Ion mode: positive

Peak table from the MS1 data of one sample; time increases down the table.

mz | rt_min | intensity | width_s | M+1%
214.090 | 7.51 | 4.4e4 | 65 | -
256.263 | 7.52 | 1.8e4 | 4 | 18
493.318 | 7.52 | 2.7e4 | 3 | -
378.296 | 7.52 | 5.9e3 | 9 | -
311.151 | 7.53 | 2.1e4 | 2 | 22
343.286 | 7.53 | 1.2e4 | 17 | -
234.040 | 7.53 | 8.8e3 | 5 | -
334.205 | 7.53 | 8.4e3 | 2 | -
318.227 | 7.53 | 7.5e3 | 2 | -
293.178 | 7.53 | 7.2e3 | 2 | -
489.359 | 7.53 | 6.6e3 | 13 | 21
219.210 | 7.54 | 2.9e4 | 3 | 16
352.177 | 7.54 | 1.9e4 | 2 | 22
238.225 | 7.54 | 1.3e4 | 3 | -
199.189 | 7.54 | 8.1e3 | 4 | -
450.293 | 7.54 | 6.3e3 | 4 | -
484.433 | 7.54 | 5.6e3 | 2 | -
742.775 | 7.55 | 9.3e3 | 2 | -
753.359 | 7.55 | 1.4e4 | 3 | 37
714.951 | 7.55 | 8.4e3 | 2 | -
714.738 | 7.56 | 4.3e4 | 2 | 16
473.411 | 7.56 | 3.5e4 | 2 | 8
159.076 | 7.56 | 2.9e4 | 3 | 10
735.670 | 7.56 | 2.5e4 | 3 | -
377.185 | 7.56 | 2.3e4 | 3 | 45
325.139 | 7.56 | 1.5e4 | 3 | -
529.253 | 7.56 | 1.2e4 | 3 | 31
378.185 | 7.56 | 1.1e4 | 3 | 24
360.213 | 7.56 | 8.7e3 | 2 | -
450.285 | 7.56 | 6.4e3 | 2 | -
724.755 | 7.56 | 6.2e3 | 2 | -
585.314 | 7.56 | 5.8e3 | 3 | 42
368.197 | 7.56 | 3.2e4 | 3 | 52
703.448 | 7.56 | 8.2e3 | 3 | 39
721.555 | 7.56 | 6.0e3 | 2 | -
804.400 | 7.57 | 1.8e4 | 3 | 41
777.375 | 7.57 | 7.2e3 | 3 | -
452.314 | 7.57 | 5.9e3 | 3 | -
519.359 | 7.57 | 5.8e3 | 6 | -
327.215 | 7.58 | 3.0e4 | 4 | 34
724.517 | 7.58 | 1.4e4 | 5 | -
223.167 | 7.58 | 1.3e4 | 4 | -
757.375 | 7.58 | 1.0e4 | 3 | 37
813.685 | 7.58 | 9.9e3 | 11 | 51
796.589 | 7.58 | 8.8e3 | 3 | -
175.147 | 7.58 | 8.0e3 | 3 | -
346.273 | 7.58 | 7.8e3 | 3 | -
105.069 | 7.58 | 7.4e3 | 3 | -
261.127 | 7.58 | 7.3e3 | 4 | -
145.100 | 7.58 | 7.3e3 | 3 | -
147.116 | 7.58 | 7.2e3 | 3 | -
633.515 | 7.58 | 7.1e3 | 4 | 44
510.449 | 7.58 | 6.9e3 | 4 | -
187.146 | 7.58 | 6.8e3 | 3 | -
149.094 | 7.58 | 6.5e3 | 3 | -
609.486 | 7.58 | 6.3e3 | 3 | -
739.398 | 7.58 | 6.0e3 | 4 | -
260.172 | 7.58 | 5.6e3 | 3 | -
118.065 | 7.58 | 3.1e4 | 19 | -
733.380 | 7.58 | 3.0e4 | 3 | 45
359.165 | 7.58 | 2.9e4 | 4 | -
207.136 | 7.58 | 2.8e4 | 3 | -
717.678 | 7.58 | 1.9e4 | 2 | -
669.418 | 7.58 | 1.8e4 | 5 | 42
552.329 | 7.58 | 1.7e4 | 16 | -
128.062 | 7.58 | 1.6e4 | 3 | -
217.158 | 7.58 | 1.5e4 | 3 | -
115.054 | 7.58 | 1.4e4 | 3 | -
203.178 | 7.58 | 1.4e4 | 4 | 17
627.533 | 7.58 | 1.3e4 | 15 | 50
605.548 | 7.58 | 1.3e4 | 4 | 35
249.185 | 7.58 | 1.2e4 | 3 | -
223.170 | 7.58 | 1.2e4 | 3 | -
171.116 | 7.58 | 1.1e4 | 3 | -
131.084 | 7.58 | 1.1e4 | 3 | -
185.132 | 7.58 | 1.1e4 | 3 | -
177.163 | 7.58 | 9.5e3 | 4 | -
135.116 | 7.58 | 9.2e3 | 4 | -
191.178 | 7.58 | 8.4e3 | 3 | -
829.554 | 7.58 | 8.1e3 | 2 | -
121.100 | 7.58 | 8.1e3 | 4 | -
189.124 | 7.58 | 7.9e3 | 3 | -
161.132 | 7.58 | 7.6e3 | 2 | -
755.370 | 7.58 | 7.2e3 | 3 | -
129.068 | 7.58 | 7.1e3 | 3 | -
767.554 | 7.58 | 6.7e3 | 5 | -
163.145 | 7.58 | 6.6e3 | 4 | -
151.147 | 7.58 | 6.2e3 | 4 | -
193.121 | 7.58 | 6.2e3 | 4 | -
117.069 | 7.58 | 6.0e3 | 4 | -
422.274 | 7.58 | 5.8e3 | 44 | -
510.316 | 7.58 | 5.7e3 | 9 | -
669.413 | 7.59 | 2.0e4 | 6 | 38
687.387 | 7.59 | 1.6e4 | 4 | 45
245.224 | 7.59 | 1.6e4 | 3 | -
603.533 | 7.59 | 1.2e4 | 14 | 41
876.567 | 7.59 | 9.7e3 | 4 | -
365.161 | 7.59 | 9.1e3 | 2 | -
209.154 | 7.59 | 8.9e3 | 4 | -
91.054 | 7.59 | 7.4e3 | 4 | -
755.531 | 7.59 | 6.8e3 | 3 | -
119.084 | 7.59 | 6.3e3 | 4 | -
133.100 | 7.59 | 6.0e3 | 2 | -
573.482 | 7.59 | 5.9e3 | 3 | -
750.535 | 7.59 | 5.7e3 | 5 | -
496.337 | 7.59 | 5.6e3 | 14 | -
675.430 | 7.59 | 9.7e3 | 4 | 46
816.576 | 7.59 | 7.9e3 | 3 | -
167.106 | 7.59 | 6.6e3 | 4 | -
770.614 | 7.59 | 6.6e3 | 6 | 42
774.614 | 7.59 | 6.1e3 | 8 | -
502.326 | 7.60 | 1.9e4 | 4 | 25
417.200 | 7.60 | 8.2e3 | 3 | -
411.182 | 7.60 | 7.6e3 | 5 | 30
824.539 | 7.60 | 7.5e3 | 5 | -
731.595 | 7.60 | 6.2e3 | 8 | -
582.363 | 7.60 | 5.9e3 | 3 | 54
747.602 | 7.60 | 8.5e3 | 37 | -
282.277 | 7.61 | 3.3e4 | 4 | 18
313.273 | 7.61 | 2.0e4 | 3 | 19
428.316 | 7.61 | 9.9e3 | 3 | -
450.293 | 7.61 | 8.9e3 | 3 | -
425.285 | 7.61 | 1.4e4 | 4 | 22
125.081 | 7.64 | 1.0e4 | 4 | -
217.104 | 7.64 | 6.8e3 | 2 | -
125.086 | 7.65 | 1.0e4 | 8 | -
247.167 | 7.65 | 6.1e3 | 3 | -
387.182 | 7.65 | 3.4e4 | 3 | 23
369.209 | 7.65 | 2.5e4 | 3 | 21
385.181 | 7.65 | 8.0e3 | 2 | -
546.484 | 7.67 | 1.1e4 | 5 | -
508.299 | 7.67 | 6.7e3 | 5 | -
189.164 | 7.68 | 1.5e4 | 3 | -
732.553 | 7.68 | 1.2e4 | 27 | -
506.358 | 7.68 | 1.2e4 | 4 | 35
437.193 | 7.68 | 1.2e4 | 6 | -
179.141 | 7.68 | 1.0e4 | 3 | -
543.479 | 7.68 | 8.9e3 | 3 | 39
793.560 | 7.68 | 8.5e3 | 3 | -
547.476 | 7.68 | 8.3e3 | 13 | 34
574.385 | 7.68 | 7.6e3 | 2 | -
575.500 | 7.68 | 7.5e3 | 6 | -
91.054 | 7.68 | 6.9e3 | 4 | -
438.299 | 7.68 | 5.9e3 | 10 | -
312.198 | 7.68 | 5.9e3 | 3 | -
718.573 | 7.68 | 5.6e3 | 3 | 53
546.354 | 7.68 | 5.6e3 | 3 | -
794.591 | 7.68 | 3.7e4 | 4 | 26
319.194 | 7.68 | 3.7e4 | 4 | 16
465.234 | 7.68 | 3.1e4 | 3 | -
723.493 | 7.68 | 2.9e4 | 4 | -
752.533 | 7.68 | 2.4e4 | 4 | 34
184.072 | 7.68 | 2.2e4 | 48 | -
760.863 | 7.68 | 2.2e4 | 8 | -
830.561 | 7.68 | 2.1e4 | 4 | 28
835.661 | 7.68 | 2.0e4 | 4 | -
175.146 | 7.68 | 1.8e4 | 3 | 14
443.251 | 7.68 | 1.8e4 | 30 | -
783.073 | 7.68 | 1.8e4 | 3 | -
161.133 | 7.68 | 1.7e4 | 4 | -
808.867 | 7.68 | 1.6e4 | 3 | -
789.626 | 7.68 | 1.6e4 | 23 | -
741.536 | 7.68 | 1.5e4 | 5 | -
343.286 | 7.68 | 1.5e4 | 21 | 52
461.198 | 7.68 | 1.4e4 | 4 | -
147.117 | 7.68 | 1.3e4 | 3 | -
149.132 | 7.68 | 1.2e4 | 3 | -
207.173 | 7.68 | 1.2e4 | 3 | -
193.157 | 7.68 | 1.2e4 | 3 | -
824.552 | 7.68 | 1.1e4 | 7 | -
263.530 | 7.68 | 1.1e4 | 2 | -
133.100 | 7.68 | 1.1e4 | 3 | -
344.241 | 7.68 | 1.1e4 | 4 | 29
742.556 | 7.68 | 1.0e4 | 4 | 66
772.615 | 7.68 | 1.0e4 | 37 | -
780.832 | 7.68 | 1.0e4 | 3 | -
854.563 | 7.68 | 9.3e3 | 4 | 43
872.529 | 7.68 | 9.2e3 | 5 | -
119.085 | 7.68 | 8.2e3 | 3 | -
518.320 | 7.68 | 8.2e3 | 3 | -
165.125 | 7.68 | 8.2e3 | 3 | -
135.116 | 7.68 | 8.2e3 | 4 | -
750.532 | 7.68 | 8.1e3 | 4 | 50
721.476 | 7.68 | 7.8e3 | 3 | -
729.584 | 7.68 | 7.4e3 | 4 | -
303.217 | 7.68 | 7.2e3 | 3 | 33
573.485 | 7.68 | 6.9e3 | 7 | 40
437.303 | 7.68 | 6.9e3 | 5 | -
799.519 | 7.68 | 6.8e3 | 6 | 57
109.101 | 7.68 | 6.7e3 | 3 | -
837.668 | 7.68 | 6.1e3 | 4 | 40
874.547 | 7.68 | 5.8e3 | 4 | -
766.569 | 7.69 | 4.5e4 | 4 | 37
754.537 | 7.69 | 4.3e4 | 4 | 30
405.256 | 7.69 | 2.8e4 | 3 | 27
725.825 | 7.69 | 2.2e4 | 3 | 9
746.599 | 7.69 | 2.1e4 | 37 | -
802.523 | 7.69 | 1.9e4 | 4 | 42
744.580 | 7.69 | 1.6e4 | 21 | -
707.373 | 7.69 | 1.5e4 | 3 | -
